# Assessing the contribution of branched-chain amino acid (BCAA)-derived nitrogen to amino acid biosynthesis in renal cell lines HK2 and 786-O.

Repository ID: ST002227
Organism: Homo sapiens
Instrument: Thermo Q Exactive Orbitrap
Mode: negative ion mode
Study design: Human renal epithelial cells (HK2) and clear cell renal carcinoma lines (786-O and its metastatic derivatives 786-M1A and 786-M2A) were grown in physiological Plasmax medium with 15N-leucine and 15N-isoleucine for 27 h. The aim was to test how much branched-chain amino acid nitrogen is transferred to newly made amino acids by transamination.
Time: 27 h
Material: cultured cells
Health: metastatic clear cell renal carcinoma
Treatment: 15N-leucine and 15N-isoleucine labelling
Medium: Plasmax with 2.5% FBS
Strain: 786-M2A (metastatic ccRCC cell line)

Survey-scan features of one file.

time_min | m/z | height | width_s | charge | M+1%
13.25 | 96.969 | 1.8e7 | 10 | - | -
13.25 | 505.987 | 5.1e6 | 37 | 1 | 28
13.32 | 115.076 | 2.4e6 | 8 | - | -
13.34 | 157.123 | 1.0e6 | 5 | - | -
13.36 | 93.034 | 1.9e6 | 9 | - | -
13.38 | 174.946 | 1.2e6 | 25 | - | -
13.38 | 78.959 | 1.2e6 | 5 | - | -
13.40 | 96.969 | 1.5e7 | 17 | - | -
13.40 | 133.014 | 9.6e5 | 15 | - | -
13.42 | 94.980 | 5.1e6 | 51 | 1 | 0
13.42 | 157.123 | 1.0e6 | 5 | - | -
13.44 | 91.022 | 3.0e6 | 14 | - | -
13.44 | 90.971 | 2.1e6 | 23 | - | -
13.46 | 115.076 | 2.4e6 | 9 | - | -
13.49 | 93.034 | 1.9e6 | 34 | - | -
13.55 | 115.076 | 2.3e6 | 18 | - | -
13.55 | 87.045 | 1.6e6 | 6 | - | -
13.59 | 191.019 | 5.2e7 | 25 | 1 | 7
13.59 | 111.009 | 2.6e6 | 21 | 1 | 5
13.61 | 116.928 | 1.2e6 | 15 | - | -
13.66 | 96.969 | 1.1e7 | 25 | - | -
13.68 | 143.107 | 1.2e6 | 21 | - | -
13.68 | 157.123 | 9.8e5 | 23 | - | -
13.70 | 78.959 | 9.5e5 | 33 | - | -
13.76 | 94.980 | 5.2e6 | 16 | - | -
13.89 | 482.960 | 1.4e6 | 34 | - | -
13.91 | 153.066 | 1.1e6 | 18 | 1 | 8
13.91 | 172.957 | 1.0e6 | 10 | - | -
13.93 | 115.076 | 2.3e6 | 13 | - | -
13.97 | 143.107 | 1.2e6 | 14 | - | -
13.99 | 94.980 | 5.2e6 | 14 | - | -
13.99 | 87.045 | 1.6e6 | 49 | - | -
14.01 | 91.022 | 2.8e6 | 11 | - | -
14.03 | 579.026 | 1.2e6 | 11 | 1 | 29
14.07 | 96.969 | 7.7e6 | 63 | - | -
14.18 | 90.971 | 2.3e6 | 7 | - | -
14.18 | 93.034 | 1.8e6 | 46 | - | -
14.25 | 94.980 | 5.3e6 | 12 | - | -
14.25 | 115.076 | 2.2e6 | 14 | - | -
14.25 | 143.107 | 1.2e6 | 34 | - | -
14.29 | 90.971 | 2.4e6 | 8 | - | -
14.35 | 90.971 | 2.5e6 | 8 | - | -
14.38 | 94.980 | 5.5e6 | 13 | - | -
14.38 | 157.123 | 9.6e5 | 15 | - | -
14.46 | 87.045 | 1.5e6 | 17 | - | -
14.48 | 172.957 | 2.1e6 | 35 | - | -
14.59 | 172.957 | 2.2e6 | 7 | - | -
14.66 | 194.905 | 9.2e6 | 144 | - | -
14.66 | 272.883 | 1.6e6 | 114 | - | -
14.66 | 195.905 | 1.5e6 | 117 | 1 | 8
14.68 | 302.051 | 1.0e6 | 10 | 1 | 10
14.70 | 320.062 | 5.1e6 | 10 | 1 | 7
14.72 | 94.980 | 5.5e6 | 5 | 1 | 0
14.72 | 143.107 | 1.1e6 | 5 | - | -
14.76 | 116.928 | 3.4e6 | 200 | - | -
14.76 | 91.022 | 2.7e6 | 35 | - | -
14.87 | 172.957 | 2.3e6 | 27 | - | -
14.89 | 143.107 | 1.1e6 | 36 | - | -
14.91 | 87.045 | 1.5e6 | 39 | - | -
15.00 | 94.980 | 5.7e6 | 14 | - | -
15.00 | 157.123 | 9.5e5 | 26 | - | -
15.04 | 115.076 | 2.3e6 | 145 | - | -
15.04 | 93.034 | 1.9e6 | 28 | - | -
15.13 | 96.969 | 3.5e6 | 8 | - | -
15.13 | 90.971 | 2.8e6 | 6 | - | -
15.15 | 94.980 | 5.7e6 | 6 | - | -
15.17 | 172.957 | 2.6e6 | 8 | - | -
15.22 | 90.971 | 3.0e6 | 8 | - | -
15.26 | 172.957 | 2.6e6 | 12 | - | -
15.28 | 94.980 | 5.7e6 | 12 | - | -
15.28 | 91.022 | 2.8e6 | 30 | - | -
15.33 | 90.971 | 3.1e6 | 16 | - | -
15.48 | 143.107 | 1.2e6 | 155 | - | -
15.50 | 94.980 | 5.8e6 | 21 | 1 | 0
15.61 | 90.971 | 3.3e6 | 9 | - | -
15.74 | 90.971 | 3.2e6 | 5 | - | -
15.76 | 91.022 | 2.8e6 | 23 | - | -
15.82 | 91.022 | 2.7e6 | 9 | - | -
15.87 | 94.980 | 5.7e6 | 17 | - | -
15.89 | 172.957 | 2.3e6 | 9 | - | -
16.02 | 91.022 | 2.8e6 | 37 | - | -
16.02 | 87.045 | 1.5e6 | 97 | - | -
16.06 | 172.957 | 2.2e6 | 26 | - | -
16.14 | 90.971 | 3.4e6 | 9 | - | -
16.16 | 94.980 | 5.6e6 | 16 | - | -
16.23 | 94.980 | 5.5e6 | 5 | - | -
16.42 | 94.980 | 5.5e6 | 12 | - | -
16.44 | 90.971 | 3.5e6 | 6 | - | -
16.44 | 172.957 | 2.1e6 | 28 | - | -
16.51 | 91.022 | 2.8e6 | 10 | - | -
16.57 | 94.980 | 5.6e6 | 16 | - | -
16.72 | 91.022 | 2.7e6 | 9 | - | -
16.72 | 93.034 | 1.8e6 | 19 | - | -
16.78 | 93.034 | 1.8e6 | 5 | - | -
16.85 | 90.971 | 3.5e6 | 9 | - | -
16.96 | 94.980 | 5.5e6 | 10 | - | -
16.96 | 90.971 | 3.7e6 | 10 | - | -
16.96 | 91.022 | 2.8e6 | 24 | - | -
16.96 | 156.943 | 9.6e5 | 15 | - | -
17.11 | 90.971 | 3.5e6 | 17 | - | -
17.17 | 100.985 | 5.3e6 | 68 | - | -
17.21 | 91.022 | 2.8e6 | 20 | - | -
17.21 | 115.076 | 2.3e6 | 90 | - | -
17.21 | 93.034 | 1.9e6 | 21 | - | -
17.28 | 156.943 | 2.1e6 | 12 | 1 | 1
17.30 | 166.957 | 5.3e6 | 4 | - | -
17.32 | 93.034 | 1.8e6 | 37 | - | -
17.34 | 222.914 | 1.6e6 | 20 | 1 | 3
17.34 | 87.045 | 1.6e6 | 29 | - | -
17.36 | 166.957 | 2.4e7 | 5 | - | -
17.38 | 80.012 | 6.0e6 | 11 | - | -
17.38 | 328.878 | 1.1e6 | 24 | - | -
17.38 | 262.907 | 1.0e6 | 30 | - | -
17.40 | 394.850 | 9.6e5 | 15 | - | -
17.42 | 87.045 | 1.4e6 | 19 | - | -
17.47 | 145.983 | 1.5e6 | 22 | - | -
17.49 | 718.760 | 7.4e6 | 10 | 1 | 11
17.49 | 559.813 | 6.0e6 | 10 | 1 | 8
17.49 | 202.952 | 3.9e6 | 20 | - | -
17.49 | 632.791 | 3.2e6 | 11 | 1 | 12
17.49 | 270.942 | 2.7e6 | 18 | - | -
17.49 | 590.813 | 2.1e6 | 13 | 1 | 7
17.49 | 362.890 | 1.9e6 | 18 | - | -
17.49 | 402.883 | 1.8e6 | 14 | - | -
17.49 | 738.756 | 1.7e6 | 10 | - | -
17.49 | 468.854 | 1.3e6 | 15 | - | -
17.49 | 162.952 | 1.1e6 | 19 | - | -
17.49 | 397.859 | 9.7e5 | 13 | - | -
17.51 | 228.931 | 1.4e8 | 19 | 1 | 2
17.51 | 400.867 | 1.1e8 | 14 | 1 | 5
17.51 | 334.895 | 8.8e7 | 17 | 1 | 3
17.51 | 294.903 | 7.3e7 | 17 | 1 | 4
17.51 | 100.985 | 6.7e7 | 29 | 1 | 1
17.51 | 188.939 | 6.0e7 | 22 | 1 | 3
17.51 | 184.967 | 3.8e7 | 24 | 1 | 3
17.51 | 166.957 | 3.8e7 | 9 | 1 | 3
17.51 | 440.860 | 3.5e7 | 14 | 1 | 5
17.51 | 347.885 | 3.1e7 | 13 | 1 | 4
17.51 | 268.924 | 3.0e7 | 18 | 1 | 3
17.51 | 612.795 | 2.7e7 | 13 | 1 | 8
17.51 | 367.881 | 2.6e7 | 13 | 1 | 5
17.51 | 206.949 | 2.5e7 | 20 | - | -
17.51 | 506.831 | 2.4e7 | 14 | 1 | 8
17.51 | 140.978 | 1.5e7 | 24 | 1 | 1
17.51 | 272.921 | 1.4e7 | 19 | 1 | 5
17.51 | 546.824 | 1.3e7 | 14 | 1 | 7
17.51 | 484.849 | 8.9e6 | 14 | 1 | 7
17.51 | 665.778 | 4.8e6 | 10 | 1 | 11
17.51 | 453.849 | 3.2e6 | 10 | - | -
17.51 | 356.903 | 2.8e6 | 17 | - | -
17.51 | 256.926 | 2.8e6 | 19 | 1 | 5
17.51 | 401.369 | 2.7e6 | 11 | - | -
17.51 | 314.899 | 2.5e6 | 14 | - | -
17.51 | 348.387 | 2.5e6 | 13 | 2 | 52
17.51 | 579.808 | 2.5e6 | 9 | - | -
17.51 | 368.383 | 2.4e6 | 11 | 2 | 53
17.51 | 376.906 | 1.9e6 | 15 | - | -
17.51 | 416.898 | 1.6e6 | 17 | - | -
17.51 | 389.877 | 1.4e6 | 14 | - | -
17.51 | 482.870 | 1.2e6 | 14 | - | -
17.51 | 613.297 | 1.2e6 | 8 | - | -
17.51 | 526.826 | 1.0e6 | 9 | - | -
17.53 | 162.960 | 1.4e8 | 20 | 1 | 1
17.53 | 122.967 | 3.9e7 | 24 | - | -
17.53 | 312.914 | 2.3e7 | 17 | 1 | 4
17.53 | 144.975 | 2.0e7 | 23 | 1 | 2
17.53 | 80.012 | 6.6e6 | 23 | - | -
17.53 | 171.960 | 4.6e6 | 20 | - | -
17.53 | 277.924 | 4.2e6 | 18 | - | -
17.53 | 96.988 | 3.5e6 | 14 | - | -
17.53 | 685.773 | 3.4e6 | 10 | 1 | 9
17.53 | 190.954 | 3.2e6 | 20 | - | -
17.53 | 652.788 | 3.2e6 | 13 | 1 | 11
17.53 | 343.896 | 2.8e6 | 14 | - | -
17.53 | 204.970 | 2.7e6 | 22 | - | -
17.53 | 246.942 | 2.5e6 | 19 | - | -
17.53 | 296.918 | 2.4e6 | 17 | - | -
17.53 | 310.934 | 2.3e6 | 15 | - | -
17.53 | 449.860 | 1.2e6 | 14 | - | -
17.53 | 237.932 | 1.0e6 | 17 | - | -
17.55 | 378.885 | 3.5e6 | 17 | 1 | 3
17.55 | 182.988 | 1.3e6 | 22 | - | -
17.55 | 124.001 | 1.2e6 | 27 | - | -
17.55 | 250.939 | 9.8e5 | 22 | - | -
17.57 | 640.777 | 1.3e6 | 6 | 1 | 18
17.57 | 168.972 | 1.0e6 | 22 | - | -
17.59 | 620.782 | 1.7e6 | 9 | - | -
17.59 | 567.800 | 1.5e6 | 9 | - | -
17.59 | 461.836 | 1.1e6 | 8 | - | -
17.61 | 408.854 | 6.7e6 | 10 | 1 | 11
17.61 | 182.931 | 5.1e6 | 5 | - | -
17.61 | 375.868 | 4.6e6 | 9 | 1 | 11
17.61 | 734.734 | 2.1e6 | 9 | 1 | 11
17.61 | 673.765 | 1.3e6 | 10 | 1 | 21
17.61 | 668.762 | 1.1e6 | 12 | - | -
17.64 | 456.834 | 8.1e6 | 13 | 1 | 5
17.64 | 522.805 | 6.3e6 | 12 | 1 | 8
17.64 | 355.872 | 5.3e6 | 10 | 1 | 11
17.64 | 628.769 | 5.0e6 | 12 | 1 | 11
17.64 | 562.798 | 3.5e6 | 10 | 1 | 6
17.64 | 96.988 | 3.0e6 | 9 | - | -
17.64 | 606.788 | 1.0e6 | 9 | - | -
17.66 | 416.841 | 2.0e7 | 12 | 1 | 6
17.66 | 500.824 | 2.9e6 | 13 | 1 | 7
17.66 | 363.859 | 2.0e6 | 10 | 1 | 18
17.68 | 310.877 | 2.4e7 | 14 | 1 | 4
17.68 | 350.869 | 1.9e7 | 13 | 1 | 4
17.68 | 644.743 | 1.8e6 | 10 | 1 | 17
17.68 | 328.888 | 1.5e6 | 14 | - | -
17.68 | 394.860 | 1.5e6 | 13 | - | -
17.68 | 383.855 | 1.3e6 | 10 | 1 | 26
17.70 | 244.905 | 3.0e7 | 16 | 1 | 3
17.70 | 288.895 | 4.0e6 | 14 | 1 | 4
17.70 | 538.779 | 3.0e6 | 10 | - | -
17.70 | 472.807 | 2.8e6 | 12 | 1 | 7
17.70 | 516.797 | 1.6e6 | 10 | - | -
17.70 | 578.772 | 1.5e6 | 10 | - | -
17.70 | 284.898 | 1.2e6 | 14 | - | -
17.70 | 372.877 | 1.1e6 | 14 | - | -
17.70 | 180.932 | 1.0e6 | 17 | - | -
17.72 | 204.913 | 3.0e7 | 18 | 1 | 3
17.72 | 178.933 | 1.4e7 | 17 | - | -
17.72 | 138.941 | 6.5e6 | 15 | - | -
17.72 | 432.815 | 6.4e6 | 12 | 1 | 6
17.72 | 366.843 | 6.0e6 | 13 | 1 | 5
17.72 | 222.923 | 1.6e6 | 16 | - | -
17.72 | 424.828 | 1.4e6 | 9 | 1 | 22
17.74 | 326.851 | 7.4e6 | 14 | 1 | 5
17.74 | 304.869 | 1.9e6 | 14 | - | -
17.74 | 448.789 | 1.7e6 | 12 | 1 | 4
17.74 | 156.951 | 1.5e6 | 19 | - | -
17.77 | 182.931 | 9.9e6 | 15 | 1 | 3
17.77 | 260.879 | 8.5e6 | 14 | 1 | 3
17.77 | 139.975 | 5.0e6 | 21 | - | -
17.77 | 95.985 | 3.0e6 | 12 | - | -
17.77 | 342.825 | 1.6e6 | 12 | - | -
17.77 | 382.817 | 1.5e6 | 12 | - | -
17.79 | 116.959 | 1.3e7 | 22 | 1 | 2
17.79 | 220.887 | 8.2e6 | 14 | 1 | 3
17.79 | 160.949 | 6.3e6 | 22 | - | -
17.79 | 200.941 | 5.4e6 | 21 | - | -
17.79 | 198.905 | 1.1e6 | 15 | - | -
17.83 | 90.971 | 1.9e6 | 6 | - | -
17.87 | 94.980 | 3.8e6 | 23 | - | -
17.94 | 93.034 | 1.9e6 | 8 | - | -
17.96 | 87.045 | 1.5e6 | 56 | - | -
18.00 | 94.980 | 4.4e6 | 13 | - | -
18.00 | 91.022 | 2.8e6 | 38 | - | -
18.04 | 90.971 | 2.7e6 | 15 | - | -
18.04 | 143.107 | 1.1e6 | 18 | - | -
18.08 | 138.941 | 1.1e6 | 10 | - | -
18.15 | 100.985 | 1.5e7 | 33 | - | -
18.17 | 93.034 | 1.8e6 | 25 | - | -
18.23 | 140.978 | 1.4e6 | 22 | - | -
18.25 | 94.980 | 4.6e6 | 13 | - | -
18.27 | 90.971 | 3.2e6 | 13 | - | -
18.32 | 90.971 | 3.3e6 | 6 | - | -
18.34 | 143.107 | 1.0e6 | 8 | - | -
18.38 | 91.022 | 2.7e6 | 8 | - | -
18.40 | 156.943 | 1.8e6 | 22 | - | -
18.40 | 94.993 | 1.2e6 | 11 | - | -
18.57 | 90.971 | 3.6e6 | 9 | - | -
18.57 | 96.969 | 1.2e6 | 228 | - | -
18.72 | 90.971 | 3.8e6 | 14 | - | -
18.72 | 91.022 | 2.9e6 | 17 | - | -
18.77 | 93.034 | 1.8e6 | 28 | - | -
18.77 | 156.943 | 1.3e6 | 11 | - | -
18.79 | 94.980 | 5.1e6 | 36 | - | -
18.87 | 90.971 | 3.8e6 | 10 | - | -
18.89 | 87.045 | 1.5e6 | 66 | - | -
18.91 | 172.957 | 1.1e6 | 40 | - | -
18.98 | 90.971 | 3.9e6 | 4 | - | -
19.02 | 94.980 | 5.1e6 | 15 | - | -
19.02 | 91.022 | 2.7e6 | 18 | - | -
19.06 | 194.905 | 3.4e6 | 167 | - | -
19.06 | 116.928 | 2.4e6 | 176 | - | -
19.06 | 93.034 | 1.7e6 | 17 | - | -
19.06 | 156.943 | 1.3e6 | 16 | - | -
19.06 | 144.975 | 1.2e6 | 22 | - | -
19.06 | 162.960 | 9.6e5 | 22 | - | -
19.17 | 172.957 | 1.1e6 | 10 | - | -
19.21 | 90.971 | 3.9e6 | 6 | - | -
19.21 | 91.022 | 2.6e6 | 6 | - | -
19.24 | 156.943 | 1.0e6 | 9 | - | -
19.28 | 94.980 | 4.8e6 | 9 | - | -
19.28 | 172.957 | 1.1e6 | 8 | - | -
19.30 | 90.971 | 4.0e6 | 28 | - | -
19.30 | 93.034 | 1.7e6 | 9 | - | -
19.39 | 90.971 | 4.1e6 | 6 | - | -
19.39 | 91.022 | 2.8e6 | 20 | - | -
19.52 | 94.980 | 5.0e6 | 13 | - | -
19.52 | 90.971 | 4.1e6 | 16 | - | -
19.52 | 172.957 | 1.1e6 | 17 | - | -
19.67 | 94.980 | 4.8e6 | 18 | - | -
19.67 | 172.957 | 1.0e6 | 26 | - | -
19.69 | 91.022 | 2.7e6 | 5 | - | -
20.04 | 94.980 | 4.9e6 | 15 | - | -
20.06 | 94.993 | 1.8e6 | 6 | - | -
20.08 | 172.957 | 9.5e5 | 12 | - | -
20.30 | 90.971 | 4.5e6 | 14 | - | -
20.32 | 91.022 | 2.6e6 | 10 | - | -
20.32 | 94.993 | 2.0e6 | 15 | - | -
20.47 | 94.980 | 4.5e6 | 5 | - | -
20.68 | 90.971 | 4.4e6 | 7 | - | -
20.68 | 93.034 | 1.7e6 | 12 | - | -
20.73 | 94.993 | 2.1e6 | 45 | - | -
20.75 | 94.980 | 4.7e6 | 14 | - | -
20.90 | 90.971 | 4.3e6 | 14 | - | -
20.92 | 172.957 | 9.5e5 | 14 | - | -
20.96 | 90.971 | 4.2e6 | 13 | - | -
21.01 | 94.980 | 4.5e6 | 4 | - | -
21.03 | 91.022 | 2.6e6 | 5 | 1 | 3
21.14 | 91.022 | 2.8e6 | 18 | - | -
21.16 | 94.980 | 5.0e6 | 19 | - | -
21.22 | 115.076 | 2.1e6 | 88 | - | -
21.26 | 172.957 | 1.3e6 | 21 | - | -
21.42 | 93.034 | 1.8e6 | 43 | - | -
21.48 | 91.022 | 2.8e6 | 9 | - | -
21.55 | 146.966 | 1.2e6 | 214 | - | -
21.57 | 87.045 | 1.5e6 | 118 | - | -
21.61 | 94.980 | 4.6e6 | 6 | - | -
21.61 | 90.971 | 2.0e6 | 32 | - | -
21.61 | 93.034 | 1.8e6 | 22 | - | -
21.67 | 172.957 | 1.6e6 | 24 | - | -
21.80 | 91.022 | 2.7e6 | 23 | - | -
21.87 | 87.045 | 1.4e6 | 13 | - | -
21.93 | 172.957 | 1.8e6 | 16 | - | -
21.97 | 87.045 | 1.5e6 | 9 | - | -
22.02 | 115.076 | 2.1e6 | 66 | - | -
22.10 | 94.980 | 4.2e6 | 14 | - | -
22.32 | 91.022 | 2.7e6 | 22 | - | -
22.43 | 172.957 | 2.2e6 | 31 | - | -
22.58 | 91.022 | 2.7e6 | 28 | - | -
22.62 | 94.980 | 4.4e6 | 19 | - | -
22.75 | 94.980 | 4.3e6 | 12 | - | -
22.75 | 172.957 | 2.3e6 | 25 | - | -
22.75 | 87.045 | 1.5e6 | 78 | - | -
22.77 | 93.034 | 1.9e6 | 48 | - | -
23.09 | 91.022 | 2.7e6 | 26 | - | -
23.09 | 172.957 | 2.4e6 | 28 | - | -
23.12 | 94.980 | 4.4e6 | 22 | - | -
23.27 | 90.971 | 1.1e6 | 17 | - | -
23.38 | 94.980 | 3.8e6 | 10 | - | -
23.42 | 94.980 | 4.3e6 | 5 | - | -
23.42 | 91.022 | 2.7e6 | 19 | - | -
23.42 | 172.957 | 2.5e6 | 22 | - | -
23.42 | 115.076 | 2.3e6 | 92 | - | -
23.42 | 93.034 | 1.9e6 | 12 | - | -
23.51 | 94.980 | 4.0e6 | 5 | - | -
23.51 | 87.045 | 1.5e6 | 27 | - | -
23.57 | 93.034 | 1.9e6 | 9 | - | -
23.59 | 94.980 | 4.0e6 | 12 | - | -
23.74 | 91.022 | 2.7e6 | 15 | - | -
23.78 | 94.980 | 4.0e6 | 17 | - | -
23.81 | 93.034 | 2.0e6 | 28 | - | -
23.85 | 172.957 | 2.5e6 | 21 | - | -
23.91 | 157.123 | 9.7e5 | 21 | - | -
23.94 | 87.045 | 1.4e6 | 5 | - | -
24.04 | 94.980 | 3.9e6 | 17 | - | -
24.17 | 172.957 | 2.3e6 | 8 | - | -
24.17 | 115.076 | 2.2e6 | 8 | - | -
24.19 | 93.034 | 1.9e6 | 16 | - | -
24.28 | 172.957 | 2.3e6 | 7 | - | -
24.41 | 91.022 | 2.7e6 | 25 | - | -
24.41 | 172.957 | 2.5e6 | 10 | - | -
24.45 | 93.034 | 1.9e6 | 10 | - | -
24.52 | 91.022 | 2.7e6 | 28 | - | -
24.56 | 172.957 | 2.6e6 | 9 | - | -
24.62 | 115.076 | 2.2e6 | 28 | - | -
24.77 | 94.980 | 4.0e6 | 9 | - | -
24.84 | 87.045 | 1.5e6 | 48 | - | -
24.88 | 93.034 | 2.0e6 | 25 | - | -
24.97 | 172.957 | 2.5e6 | 7 | - | -
